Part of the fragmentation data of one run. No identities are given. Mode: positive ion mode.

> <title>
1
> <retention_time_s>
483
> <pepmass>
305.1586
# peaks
- ion 305.1597: 100
- ion 299.9686: 17
- ion 216.0194: 15
- ion 173.0124: 15
- ion 163.9071: 13
- ion 162.9034: 12
- ion 219.8985: 8
//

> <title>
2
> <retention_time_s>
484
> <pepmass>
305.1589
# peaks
- ion 305.1591: 100
- ion 150.9569: 16
- ion 282.1307: 15
- ion 90.9718: 13
//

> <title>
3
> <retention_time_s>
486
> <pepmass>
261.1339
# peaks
- ion 261.1316: 100
- ion 255.8989: 11
- ion 243.1049: 4
- ion 91.8371: 2
//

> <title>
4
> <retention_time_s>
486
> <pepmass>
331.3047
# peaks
- ion 331.3029: 100
- ion 313.2970: 80
- ion 272.9775: 52
- ion 127.1128: 45
- ion 284.8593: 38
- ion 237.1984: 32
- ion 156.9733: 29
- ion 309.9128: 29
- ion 313.2623: 29
//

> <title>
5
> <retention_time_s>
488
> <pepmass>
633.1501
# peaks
- ion 633.1520: 100
- ion 277.1860: 7
- ion 283.0497: 6
- ion 498.8106: 6
- ion 400.8567: 6
- ion 481.2969: 6
- ion 617.7620: 6
- ion 520.8022: 5
- ion 236.2303: 5
- ion 233.0858: 5
//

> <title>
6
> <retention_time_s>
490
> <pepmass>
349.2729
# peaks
- ion 349.2699: 100
- ion 332.2997: 46
- ion 151.0971: 25
- ion 331.3051: 21
- ion 232.8286: 20
- ion 290.3142: 20
//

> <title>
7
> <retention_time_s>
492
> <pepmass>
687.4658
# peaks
- ion 687.4601: 100
- ion 133.0872: 22
- ion 125.0225: 16
- ion 602.6758: 15
- ion 386.1576: 10
- ion 685.4972: 9
- ion 315.1503: 8
- ion 427.3157: 8
- ion 685.6450: 8
- ion 656.4431: 8
//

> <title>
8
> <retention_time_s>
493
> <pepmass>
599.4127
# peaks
- ion 599.4115: 100
- ion 330.9103: 18
- ion 582.4004: 18
- ion 443.1279: 15
- ion 313.2574: 14
- ion 560.7727: 13
- ion 597.4455: 12
- ion 256.9540: 11
- ion 294.9415: 11
- ion 557.1051: 10
//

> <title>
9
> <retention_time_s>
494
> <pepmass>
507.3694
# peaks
- ion 243.2064: 100
- ion 505.3338: 99
- ion 462.7978: 72
- ion 109.0221: 72
- ion 294.8658: 61
- ion 334.8545: 53
- ion 439.3232: 47
- ion 311.2974: 45
- ion 501.5106: 29
- ion 440.9812: 23
//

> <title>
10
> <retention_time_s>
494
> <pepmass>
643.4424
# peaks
- ion 643.4399: 100
- ion 641.4728: 60
- ion 387.2282: 48
- ion 339.2632: 37
- ion 625.4752: 34
- ion 137.0966: 30
- ion 231.1743: 29
- ion 322.8606: 28
- ion 138.1027: 27
- ion 173.0157: 27
//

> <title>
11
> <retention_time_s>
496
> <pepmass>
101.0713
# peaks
- ion 101.0714: 100
//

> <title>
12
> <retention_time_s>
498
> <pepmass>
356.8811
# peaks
- ion 320.8562: 100
- ion 338.8660: 71
- ion 340.8785: 40
- ion 354.9030: 27
- ion 222.9154: 24
- ion 190.9004: 23
- ion 355.2445: 23
- ion 339.8775: 23
- ion 321.8558: 22
- ion 350.7355: 20
//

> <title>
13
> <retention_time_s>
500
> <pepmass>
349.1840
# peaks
- ion 349.1823: 100
- ion 304.8998: 27
- ion 140.9605: 22
- ion 98.9791: 21
- ion 347.2954: 18
- ion 326.8943: 16
- ion 253.9059: 16
- ion 221.1784: 16
- ion 320.9015: 13
- ion 331.2443: 9
//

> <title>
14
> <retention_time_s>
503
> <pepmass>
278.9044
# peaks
- ion 278.9008: 100
- ion 218.9376: 58
- ion 201.9812: 23
- ion 243.1701: 17
- ion 206.9504: 5
//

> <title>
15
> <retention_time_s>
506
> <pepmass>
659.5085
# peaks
- ion 659.5046: 100
- ion 231.1556: 4
- ion 656.9458: 3
- ion 653.8857: 3
- ion 503.6990: 3
- ion 539.7879: 2
- ion 335.2340: 2
- ion 491.3718: 2
- ion 337.2493: 2
- ion 233.1724: 1
//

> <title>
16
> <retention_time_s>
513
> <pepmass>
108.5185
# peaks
- ion 107.9699: 100
- ion 108.9615: 22
//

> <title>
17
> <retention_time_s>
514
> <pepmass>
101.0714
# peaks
- ion 101.0721: 100
- ion 88.0215: 17
- ion 99.5332: 15
- ion 92.6457: 3
//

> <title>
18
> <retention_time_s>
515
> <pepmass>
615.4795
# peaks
- ion 615.4802: 100
- ion 99.0813: 4
- ion 504.7345: 3
- ion 540.7783: 3
- ion 524.7542: 3
- ion 368.1513: 3
- ion 382.8228: 3
- ion 359.1993: 3
- ion 506.6910: 3
- ion 533.4259: 3
//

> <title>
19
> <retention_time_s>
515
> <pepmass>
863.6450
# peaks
- ion 863.6441: 100
- ion 861.2850: 8
- ion 842.5449: 7
- ion 184.9760: 7
- ion 456.3680: 7
- ion 313.0293: 7
- ion 243.1411: 7
- ion 663.7058: 7
- ion 765.8273: 7
- ion 459.7500: 7
//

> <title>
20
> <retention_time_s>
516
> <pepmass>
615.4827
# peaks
- ion 615.4788: 100
- ion 580.7285: 6
- ion 498.7600: 3
- ion 598.7261: 3
- ion 458.4363: 3
- ion 474.3639: 3
- ion 406.7722: 3
- ion 349.3058: 3
- ion 482.7431: 3
- ion 485.1093: 3
//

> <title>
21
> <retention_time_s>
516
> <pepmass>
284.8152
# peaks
- ion 164.0996: 100
- ion 195.8381: 97
- ion 200.9431: 91
- ion 261.8866: 90
- ion 232.1801: 85
- ion 208.0124: 73
- ion 240.9116: 72
- ion 260.8848: 65
- ion 247.2469: 57
- ion 256.8926: 55
//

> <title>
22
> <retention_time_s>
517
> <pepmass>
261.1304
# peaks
- ion 261.1287: 100
- ion 259.1147: 8
- ion 210.8814: 7
- ion 217.1141: 5
//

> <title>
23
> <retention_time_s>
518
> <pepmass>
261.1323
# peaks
- ion 261.1290: 100
- ion 158.9609: 10
- ion 245.1517: 10
- ion 238.9095: 4
//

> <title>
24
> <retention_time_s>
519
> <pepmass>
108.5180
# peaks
- ion 89.9681: 100
//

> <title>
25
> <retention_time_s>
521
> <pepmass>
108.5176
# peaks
- ion 108.0813: 100
//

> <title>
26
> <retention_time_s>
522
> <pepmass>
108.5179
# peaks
- ion 106.0151: 100
- ion 88.0235: 79
//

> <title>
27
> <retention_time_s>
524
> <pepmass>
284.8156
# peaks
- ion 240.9180: 100
- ion 187.1245: 21
- ion 234.0751: 10
//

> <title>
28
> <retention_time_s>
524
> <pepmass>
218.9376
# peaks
- ion 200.9268: 100
- ion 218.9375: 75
//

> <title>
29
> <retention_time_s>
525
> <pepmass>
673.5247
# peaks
- ion 673.5212: 100
- ion 671.6641: 11
- ion 657.7677: 6
- ion 351.2429: 6
- ion 582.7294: 5
- ion 600.7507: 5
- ion 671.9089: 5
- ion 639.7384: 5
- ion 221.1355: 4
- ion 314.1977: 4
//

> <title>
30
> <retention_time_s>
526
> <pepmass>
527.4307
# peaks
- ion 527.4239: 100
- ion 190.9001: 14
- ion 432.7711: 13
- ion 385.7807: 12
- ion 434.7311: 12
- ion 220.0550: 11
- ion 525.1077: 10
- ion 284.8963: 9
- ion 206.8962: 7
- ion 462.7511: 6
//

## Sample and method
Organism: Homo sapiens
Acquired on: maXis
Preparation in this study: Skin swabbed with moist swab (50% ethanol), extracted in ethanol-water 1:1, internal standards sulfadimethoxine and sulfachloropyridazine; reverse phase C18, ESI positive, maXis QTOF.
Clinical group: healthy
Extract: ethanol-water 1:1
Material: facial skin swab
Method: C18 reverse phase, ESI positive, maXis
Data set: Shiseido skin samples
